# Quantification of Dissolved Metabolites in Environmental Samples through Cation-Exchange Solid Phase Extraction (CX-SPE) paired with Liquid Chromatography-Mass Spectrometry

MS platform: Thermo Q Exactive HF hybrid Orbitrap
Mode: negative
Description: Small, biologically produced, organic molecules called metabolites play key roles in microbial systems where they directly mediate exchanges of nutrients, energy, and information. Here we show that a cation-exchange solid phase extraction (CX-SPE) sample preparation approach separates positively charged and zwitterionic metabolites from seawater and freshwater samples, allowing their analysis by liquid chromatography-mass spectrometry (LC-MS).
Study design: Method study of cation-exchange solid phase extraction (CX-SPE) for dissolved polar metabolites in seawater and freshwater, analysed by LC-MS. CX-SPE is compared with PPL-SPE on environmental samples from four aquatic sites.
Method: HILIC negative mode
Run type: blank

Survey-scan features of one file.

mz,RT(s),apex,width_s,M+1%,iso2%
98.024,563,3.3e5,6,-,-
134.071,563,3.2e5,4,-,-
173.046,563,3.1e5,5,-,-
137.035,563,3.1e5,4,-,-
72.992,563,3.0e5,4,-,-
61.987,574,4.1e6,11,-,-
121.051,574,9.0e5,5,-,-
66.009,574,5.0e5,4,-,-
122.035,574,4.5e5,4,-,-
100.985,574,4.4e5,145,-,-
179.057,574,3.2e5,3,-,-
61.987,581,3.3e6,23,-,-
122.035,581,3.2e5,7,-,-
91.029,586,7.2e5,8,-,-
230.013,598,1.1e6,10,10,5
96.976,603,9.4e5,215,-,-
61.987,606,2.4e6,10,-,-
128.032,607,1.8e6,13,3,5
61.001,609,4.4e5,64,-,-
95.975,611,9.0e5,9,-,-
91.029,617,8.2e5,59,-,-
286.912,618,3.1e5,110,-,-
61.987,620,2.3e6,14,-,-
61.987,625,2.6e6,20,-,-
85.028,626,3.1e5,16,-,-
129.018,627,9.5e5,12,7,-
195.051,644,7.6e5,17,7,-
115.003,648,1.5e6,11,-,-
71.013,648,3.5e5,16,-,-
91.029,651,7.4e5,10,-,-
61.987,653,2.3e6,28,-,-
116.928,661,3.1e5,10,-,-
121.029,662,3.7e5,71,-,-
174.954,665,3.9e5,200,-,-
91.029,669,8.4e5,8,7,-
172.957,672,5.2e6,206,-,-
76.969,672,4.0e6,666,-,-
154.947,672,2.2e6,199,-,-
61.987,676,2.2e6,25,-,-
83.024,676,1.3e6,17,-,-
94.980,677,2.6e7,677,-,-
95.979,677,1.5e6,629,-,-
96.976,677,1.0e6,168,-,-
232.925,677,9.6e5,193,-,-
173.957,677,5.8e5,195,-,-
351.042,679,1.9e6,20,13,-
135.944,680,5.4e5,204,6,45
83.024,683,1.4e6,41,-,-
165.019,687,3.7e6,11,9,1
121.029,687,1.3e6,11,8,-
61.987,703,2.2e6,4,-,-
100.985,710,5.2e5,127,-,-
229.018,719,4.0e5,12,12,-
61.987,725,2.1e6,40,-,-
131.036,747,4.5e5,7,8,28
118.040,747,3.6e5,7,-,-
61.987,751,1.9e6,14,-,-
147.029,757,3.3e5,28,7,-
353.150,758,4.1e6,12,-,-
352.147,758,5.4e5,12,-,-
375.132,758,3.4e5,12,-,-
389.127,759,4.5e5,11,-,-
121.043,761,8.4e6,11,5,1
77.053,761,5.7e5,11,-,-
117.018,761,3.2e5,19,-,-
171.016,762,6.5e5,12,-,-
131.035,771,3.5e5,16,-,-
91.029,772,7.3e5,35,-,-
80.964,777,7.6e5,75,-,-
61.987,779,1.9e6,23,-,-
95.979,781,7.7e5,6,-,-
61.987,786,1.9e6,15,-,-
95.979,786,7.7e5,13,-,-
122.035,788,3.1e5,6,-,-
103.003,789,3.5e5,18,-,-
133.013,798,2.0e6,30,-,-
91.029,799,1.0e6,17,-,-
131.035,799,5.2e5,36,-,-
122.035,799,3.9e5,18,9,-
66.009,799,3.0e5,24,-,-
95.979,804,7.6e5,23,-,-
91.029,805,7.1e5,14,-,-
61.001,808,3.3e5,20,-,-
162.959,815,5.2e5,168,-,-
61.987,816,1.9e6,27,-,-
116.928,817,4.2e5,8,-,-
95.979,822,6.3e5,5,-,-
122.967,824,3.9e5,260,-,-
95.979,827,6.6e5,9,-,-
188.939,827,3.5e5,190,-,-
122.035,830,3.8e5,10,-,-
61.987,832,1.6e6,10,-,-
122.035,838,3.4e5,9,-,-
95.979,843,6.7e5,87,-,-
228.932,843,5.7e5,168,-,-
294.904,844,3.1e5,92,-,-
83.024,849,1.4e6,101,-,-
200.986,855,9.5e6,14,7,5
99.988,855,2.0e6,13,2,-
155.988,855,1.0e6,13,7,6
122.035,859,3.8e5,17,-,-
96.976,861,4.6e5,41,-,-
122.035,864,3.0e5,5,-,-
61.987,868,1.5e6,8,-,-
122.035,876,3.9e5,6,-,-
288.950,878,3.3e5,20,-,-
61.987,881,1.4e6,16,-,-
122.035,881,3.5e5,4,-,-
88.987,886,3.6e6,21,2,1
138.970,888,2.9e6,11,2,5
122.035,888,3.2e5,5,-,-
62.996,889,3.8e6,990,-,-
79.956,889,3.9e5,13,-,-
96.959,890,4.1e7,13,0,4
194.927,890,2.5e6,8,-,-
118.941,890,2.0e6,20,-,-
216.909,890,1.2e6,15,-,-
270.926,890,3.3e5,13,-,-
252.915,891,6.8e5,13,-,-
61.001,893,4.2e5,11,-,-
61.987,897,1.4e6,4,-,-
96.976,897,4.6e5,83,-,-
158.934,901,3.5e5,64,-,-
200.986,904,3.3e5,4,-,-
214.080,909,3.2e5,401,7,-
66.009,915,3.4e5,7,-,-
90.009,915,3.1e5,7,-,-
61.987,916,1.5e6,20,-,-
61.987,919,1.5e6,29,-,-
172.957,925,1.2e6,92,-,-
154.947,926,5.2e5,81,-,-
91.029,928,1.0e6,124,-,-
131.035,928,6.0e5,24,-,-
95.979,928,5.9e5,69,-,-
122.035,928,4.7e5,24,-,-
135.944,929,5.2e5,86,-,-
122.035,939,3.2e5,11,-,-
122.035,943,3.5e5,6,-,-
91.029,945,7.7e5,16,-,-
61.987,958,1.2e6,6,-,-
61.987,962,1.3e6,17,-,-
194.906,970,1.3e6,25,-,-
116.928,973,2.5e6,26,-,-
83.024,974,2.2e6,43,3,-
91.029,974,1.3e6,25,-,-
136.051,974,7.7e5,12,9,-
122.035,974,7.0e5,5,6,-
82.040,974,6.3e5,86,-,-
105.045,974,5.7e5,74,-,-
66.009,974,5.6e5,10,-,-
130.040,974,5.5e5,27,-,-
107.024,974,4.2e5,13,-,-
108.019,974,3.8e5,9,-,-
121.040,974,3.3e5,11,-,-
96.976,978,3.4e5,8,-,-
96.976,988,3.5e5,58,-,-
61.987,991,1.3e6,21,-,-
95.979,1000,5.3e5,58,-,-
122.035,1004,5.2e5,42,-,-
61.987,1007,1.3e6,9,-,-
61.987,1033,1.2e6,7,-,-
80.964,1037,5.9e5,210,-,-
122.035,1046,6.1e5,38,5,-
95.979,1049,5.0e5,74,-,-
96.976,1049,3.3e5,69,-,-
61.987,1052,1.3e6,34,-,-
61.987,1074,1.2e6,19,-,-
122.035,1083,5.3e5,11,-,-
61.987,1097,1.2e6,12,-,-
61.987,1102,1.2e6,10,-,-
136.051,1106,7.7e5,41,-,-
122.035,1106,6.7e5,40,-,-
105.045,1106,5.7e5,93,-,-
66.009,1106,4.3e5,8,-,-
124.051,1106,4.2e5,184,-,-
118.040,1109,5.1e5,162,-,-
61.987,1119,1.2e6,9,-,-
122.035,1128,6.1e5,11,-,-
122.035,1141,6.8e5,9,-,-
82.040,1155,5.6e5,170,-,-
61.987,1156,1.3e6,27,-,-
107.024,1156,4.5e5,27,-,-
61.987,1163,1.1e6,11,-,-
96.976,1163,3.2e5,43,-,-
136.051,1165,7.7e5,85,-,-
122.035,1165,7.4e5,22,-,-
105.045,1165,6.5e5,49,-,-
92.024,1174,7.5e5,46,-,-
118.040,1174,5.9e5,81,-,-
122.035,1175,6.6e5,9,-,-
105.045,1175,6.1e5,40,-,-
61.001,1176,3.7e5,9,-,-
61.987,1177,1.3e6,6,-,-
92.024,1180,5.7e5,4,-,-
61.987,1181,1.3e6,5,-,-
96.976,1196,3.2e5,27,-,-
122.035,1204,6.5e5,9,-,-
92.024,1204,6.4e5,30,-,-
122.035,1213,6.9e5,7,-,-
105.045,1214,5.6e5,9,-,-
